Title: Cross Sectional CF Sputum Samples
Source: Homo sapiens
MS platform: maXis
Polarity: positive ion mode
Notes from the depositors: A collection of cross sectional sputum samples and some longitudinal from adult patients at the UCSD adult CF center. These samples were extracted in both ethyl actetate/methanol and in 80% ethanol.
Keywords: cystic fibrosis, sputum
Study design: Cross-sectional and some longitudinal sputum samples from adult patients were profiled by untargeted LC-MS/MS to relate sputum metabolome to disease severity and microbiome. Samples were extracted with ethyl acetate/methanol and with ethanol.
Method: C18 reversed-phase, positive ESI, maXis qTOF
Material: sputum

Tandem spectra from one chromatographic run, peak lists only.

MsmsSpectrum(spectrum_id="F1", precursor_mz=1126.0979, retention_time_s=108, peakList={205.0745: 100, 188.0473: 66, 943.9916: 17, 203.0304: 16, 922.0239: 13, 204.9078: 13, 930.9022: 12, 819.8717: 11, 1003.6274: 11, 185.9357: 10, 147.9892: 10, 190.0520: 10, 206.0740: 9, 339.0710: 9})

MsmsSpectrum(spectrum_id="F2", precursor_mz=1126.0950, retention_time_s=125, peakList={205.0764: 100, 188.0455: 46, 922.0092: 22, 203.0311: 20, 189.0537: 16, 204.0319: 16, 206.0816: 14, 265.0278: 13, 314.0738: 12, 190.0627: 12, 290.0710: 11, 920.1968: 11, 331.1298: 11, 244.0595: 10})

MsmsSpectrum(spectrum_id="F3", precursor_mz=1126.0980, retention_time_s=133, peakList={205.0748: 100, 188.0478: 71, 203.0323: 18, 206.0789: 18, 921.9927: 17, 944.0119: 16, 943.1204: 13, 118.0342: 13, 923.0047: 13, 551.6497: 12, 555.2321: 12, 155.9398: 11, 536.2018: 10, 201.0356: 10})

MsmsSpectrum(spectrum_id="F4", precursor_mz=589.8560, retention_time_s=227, peakList={442.2581: 100, 341.2069: 77, 228.1143: 64, 212.0824: 61, 229.1002: 33, 200.1156: 32, 440.2797: 28, 201.0993: 27, 231.1475: 27, 86.0582: 26, 342.1937: 23, 433.7192: 21, 443.2574: 19, 229.1344: 19})

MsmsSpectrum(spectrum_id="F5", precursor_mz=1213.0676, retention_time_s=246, peakList={275.0231: 100, 277.0203: 58, 276.0254: 16, 278.0215: 13, 922.0023: 12, 292.0506: 11, 294.0484: 6, 158.9476: 5, 923.0032: 5, 160.9478: 3, 279.0216: 3, 293.0513: 3, 143.9230: 2, 162.9568: 2})

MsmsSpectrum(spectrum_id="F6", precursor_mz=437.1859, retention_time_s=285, peakList={437.1864: 100, 158.9495: 19, 272.1603: 15, 222.0579: 13, 113.0625: 13, 350.0825: 12, 96.9946: 11, 95.0536: 10, 304.1061: 10, 337.1626: 10, 209.0265: 10, 303.0980: 10, 306.0089: 10, 379.1611: 10})

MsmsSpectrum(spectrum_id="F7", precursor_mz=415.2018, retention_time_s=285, peakList={119.0541: 100, 107.0494: 18, 104.9969: 13, 209.0895: 12, 281.0842: 12, 108.0529: 12, 120.0557: 12, 123.0463: 11, 186.1036: 11, 228.0316: 11, 337.2463: 11, 269.0531: 10, 135.0488: 10, 372.2457: 10})

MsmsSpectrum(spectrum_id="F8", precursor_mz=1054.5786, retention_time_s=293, peakList={358.1610: 100, 359.1622: 32, 438.1923: 29, 471.2560: 23, 659.3061: 20, 873.4086: 18, 269.1031: 17, 437.1841: 16, 584.3400: 15, 119.0580: 14, 229.1497: 12, 548.3950: 12, 490.2812: 12, 161.9227: 11})

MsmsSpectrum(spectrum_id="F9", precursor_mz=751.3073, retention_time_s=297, peakList={437.1861: 100, 438.1883: 37, 337.0949: 22, 136.0477: 9, 338.0917: 9, 439.1914: 8, 184.0523: 8, 492.1710: 5, 528.2912: 5, 258.1274: 4, 173.0819: 4, 185.0573: 4, 345.0201: 4, 392.4588: 4})

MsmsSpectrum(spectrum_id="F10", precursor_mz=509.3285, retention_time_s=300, peakList={184.0505: 100, 124.9691: 15, 185.0526: 14, 86.0586: 12, 279.8889: 9, 162.0645: 9, 104.0759: 8, 125.9661: 8, 289.9458: 8, 476.1780: 8, 233.1761: 8, 143.0671: 8, 167.0454: 7, 404.4819: 7})

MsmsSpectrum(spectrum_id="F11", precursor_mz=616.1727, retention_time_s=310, peakList={616.1708: 100, 557.1579: 40, 558.1597: 23, 337.2635: 21, 614.1716: 15, 248.9855: 12, 187.0597: 12, 396.0070: 10, 557.2438: 10, 104.8891: 10, 555.1458: 9, 127.0286: 9, 507.2394: 9, 327.1231: 9})

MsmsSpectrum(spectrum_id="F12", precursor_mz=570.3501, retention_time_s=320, peakList={184.0500: 100, 481.2249: 88, 482.2308: 29, 104.0738: 27, 387.2849: 27, 98.9431: 24, 568.2509: 23, 185.0536: 22, 198.9576: 21, 94.0403: 19, 242.1624: 19, 103.0216: 17, 105.0397: 17, 124.9049: 16})

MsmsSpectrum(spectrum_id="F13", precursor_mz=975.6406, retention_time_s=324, peakList={496.3313: 100, 522.3474: 30, 104.0714: 29, 497.3374: 27, 544.3294: 21, 498.3338: 17, 184.0500: 16, 518.3162: 16, 523.3563: 16, 454.2799: 13, 478.3435: 12, 224.1454: 11, 545.3489: 9, 533.2823: 8})

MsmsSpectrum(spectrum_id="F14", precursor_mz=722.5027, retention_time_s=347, peakList={184.0500: 100, 291.2159: 30, 543.4852: 30, 247.1894: 23, 133.0531: 20, 95.0525: 18, 542.4864: 17, 292.2170: 17, 185.0535: 17, 359.2470: 17, 667.5069: 16, 547.3526: 15, 209.1009: 14, 361.2548: 14})

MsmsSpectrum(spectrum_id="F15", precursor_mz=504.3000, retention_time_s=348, peakList={461.2559: 100, 341.2931: 50, 194.9801: 38, 462.2575: 25, 443.2441: 19, 120.9335: 11, 444.2435: 10, 381.2863: 9, 463.2628: 9, 342.2968: 8, 104.0737: 6, 343.2917: 6, 184.0544: 6, 445.2586: 5})

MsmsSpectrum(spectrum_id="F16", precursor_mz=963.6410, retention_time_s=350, peakList={482.3168: 100, 483.3216: 36, 341.2915: 23, 464.3075: 20, 342.2994: 10, 484.3246: 9, 466.3203: 8, 465.3183: 7, 421.2666: 6, 504.2969: 5, 844.6223: 5, 526.2723: 5, 464.7947: 4, 796.6099: 4})

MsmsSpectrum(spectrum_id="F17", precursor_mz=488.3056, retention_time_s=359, peakList={445.2597: 100, 176.9669: 74, 194.9766: 36, 447.2674: 27, 145.9691: 20, 365.2914: 19, 446.2650: 18, 427.2465: 16, 488.3076: 15, 178.0766: 13, 120.9368: 13, 123.9833: 12, 195.0175: 12, 169.1776: 12})

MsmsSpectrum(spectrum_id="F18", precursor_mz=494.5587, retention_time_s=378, peakList={494.5583: 100, 492.5453: 14, 184.0473: 8, 154.9903: 5, 242.2637: 5, 187.1303: 5, 270.2939: 5, 185.0609: 4, 85.0660: 4, 278.2716: 4, 266.1263: 4, 287.1430: 4, 169.0949: 4, 263.7446: 4})

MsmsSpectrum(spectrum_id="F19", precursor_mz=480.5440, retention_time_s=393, peakList={480.5432: 100, 256.2821: 7, 84.9891: 7, 256.2457: 7, 321.3065: 6, 413.3427: 6, 283.1818: 5, 102.0592: 5, 228.2104: 5, 378.0916: 5, 450.2614: 4, 244.2525: 4, 478.9919: 4, 287.7028: 4})

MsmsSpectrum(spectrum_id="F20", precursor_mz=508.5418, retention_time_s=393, peakList={508.5378: 100, 492.5379: 11, 256.2429: 11, 257.2489: 9, 284.2792: 8, 242.2680: 7, 423.6725: 6, 97.0662: 6, 327.7493: 6, 435.8297: 5, 100.0402: 5, 102.0572: 5, 168.1166: 5, 506.5273: 5})

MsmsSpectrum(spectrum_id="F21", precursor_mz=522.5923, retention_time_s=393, peakList={522.5925: 100, 270.2987: 8, 348.3523: 6, 446.3388: 2, 349.3499: 2, 366.3620: 2, 271.3083: 2, 520.5732: 2, 520.4473: 2, 268.2880: 1, 271.2661: 1, 184.0483: 1, 348.4075: 1, 81.0446: 1})

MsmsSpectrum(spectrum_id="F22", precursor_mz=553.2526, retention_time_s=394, peakList={553.2515: 100, 550.6188: 54, 551.6350: 33, 419.1752: 22, 420.1846: 21, 234.9836: 12, 182.0711: 11, 381.7226: 11, 535.3884: 11, 341.1980: 10, 158.9339: 10, 368.9133: 10, 186.1610: 10, 195.0852: 10})

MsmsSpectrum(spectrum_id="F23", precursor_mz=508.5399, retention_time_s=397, peakList={508.5412: 100, 270.3016: 15, 284.2814: 10, 256.2433: 9, 492.5508: 8, 104.0761: 8, 91.0143: 8, 117.0059: 8, 506.5525: 7, 124.9752: 7, 86.0559: 7, 254.2649: 6, 133.0508: 6, 506.2597: 6})

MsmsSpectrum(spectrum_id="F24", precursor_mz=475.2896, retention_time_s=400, peakList={251.0284: 100, 307.0947: 55, 291.1010: 33, 363.1577: 30, 347.1698: 17, 308.0990: 16, 348.1920: 16, 185.0557: 14, 235.0433: 12, 364.1716: 12, 133.0347: 11, 174.0957: 11, 174.9809: 11, 143.0412: 11})

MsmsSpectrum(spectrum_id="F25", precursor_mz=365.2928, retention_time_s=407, peakList={148.9952: 100, 365.2928: 64, 110.0632: 48, 81.0373: 46, 328.1054: 43, 104.9318: 43, 152.1199: 42, 147.1268: 37, 107.0528: 35, 199.0700: 35, 258.1342: 34, 267.9262: 33, 195.0426: 32, 278.1722: 32})

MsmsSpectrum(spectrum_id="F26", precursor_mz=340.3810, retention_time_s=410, peakList={340.3808: 100, 123.0486: 12, 125.0017: 12, 135.0836: 11, 255.1499: 11, 177.0488: 10, 227.0660: 10, 252.2429: 10, 285.1689: 9, 123.0861: 9, 257.0525: 9, 324.3101: 9, 148.9970: 9, 209.0925: 9})

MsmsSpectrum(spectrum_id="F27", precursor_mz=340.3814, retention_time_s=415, peakList={340.3817: 100, 104.9991: 15, 235.0808: 14, 137.0808: 13, 214.0726: 12, 138.0673: 11, 296.2906: 11, 140.8664: 11, 296.1373: 10, 297.1536: 9, 338.3904: 9, 203.0365: 9, 256.2500: 9, 320.3342: 8})

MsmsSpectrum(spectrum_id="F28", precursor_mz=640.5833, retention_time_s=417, peakList={283.2468: 100, 284.2493: 31, 255.2136: 19, 640.5810: 15, 311.2779: 10, 193.0300: 8, 256.2162: 8, 508.6018: 8, 168.0805: 6, 353.2666: 5, 501.3692: 5, 107.0632: 5, 101.0772: 5, 169.1442: 5})

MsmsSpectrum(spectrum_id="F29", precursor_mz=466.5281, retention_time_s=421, peakList={466.5269: 100, 242.2681: 8, 198.9747: 3, 163.0864: 3, 242.2406: 3, 456.6790: 3, 149.0676: 2, 149.1015: 2, 202.0321: 2, 97.0671: 2, 171.8207: 2, 214.2356: 2, 229.2495: 2, 343.1761: 2})

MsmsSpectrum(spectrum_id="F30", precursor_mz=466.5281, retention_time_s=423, peakList={466.5291: 100, 242.2640: 5, 226.1984: 3, 242.2354: 3, 214.2415: 3, 214.1967: 3, 156.0270: 3, 143.0793: 3, 138.0675: 3, 294.2992: 3, 144.8543: 3, 408.2338: 3, 398.2220: 2, 85.0662: 2})

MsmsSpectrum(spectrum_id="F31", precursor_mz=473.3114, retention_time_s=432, peakList={361.1814: 100, 305.1175: 55, 249.0488: 31, 417.2486: 21, 306.1223: 18, 418.2610: 14, 123.0861: 13, 362.1845: 13, 347.1687: 12, 471.3430: 12, 363.2001: 11, 250.0604: 9, 470.5534: 9, 129.9134: 9})

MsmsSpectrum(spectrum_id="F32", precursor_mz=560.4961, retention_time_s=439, peakList={560.4943: 100, 104.0712: 36, 558.4835: 15, 124.9689: 14, 501.3280: 11, 339.2680: 10, 160.0206: 10, 542.4799: 10, 177.0962: 9, 558.5510: 9, 117.0573: 9, 190.1256: 8, 240.1153: 8, 261.0520: 8})

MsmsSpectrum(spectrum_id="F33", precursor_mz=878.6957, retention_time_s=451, peakList={184.0499: 100, 337.0966: 19, 305.9617: 10, 878.6941: 10, 876.6808: 10, 185.0492: 9, 818.6005: 8, 603.5299: 6, 213.0883: 6, 875.5981: 6, 751.5269: 6, 875.6857: 5, 809.6148: 5, 561.4908: 5})

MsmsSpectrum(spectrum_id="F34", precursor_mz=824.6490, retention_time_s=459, peakList={184.0497: 100, 824.6497: 16, 185.0568: 14, 763.5384: 11, 766.5638: 7, 94.1233: 6, 160.0233: 6, 146.9532: 6, 182.2157: 6, 231.0983: 6, 284.1023: 6, 312.0233: 6, 822.7481: 6, 618.6575: 5})

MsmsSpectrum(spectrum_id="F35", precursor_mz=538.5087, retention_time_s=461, peakList={264.2531: 100, 265.2516: 47, 283.2668: 24, 104.0718: 18, 333.1116: 16, 243.2619: 16, 252.2488: 16, 328.8042: 16, 466.8368: 16, 155.0793: 15, 479.3458: 15, 227.0869: 14, 256.1924: 14, 224.9200: 14})
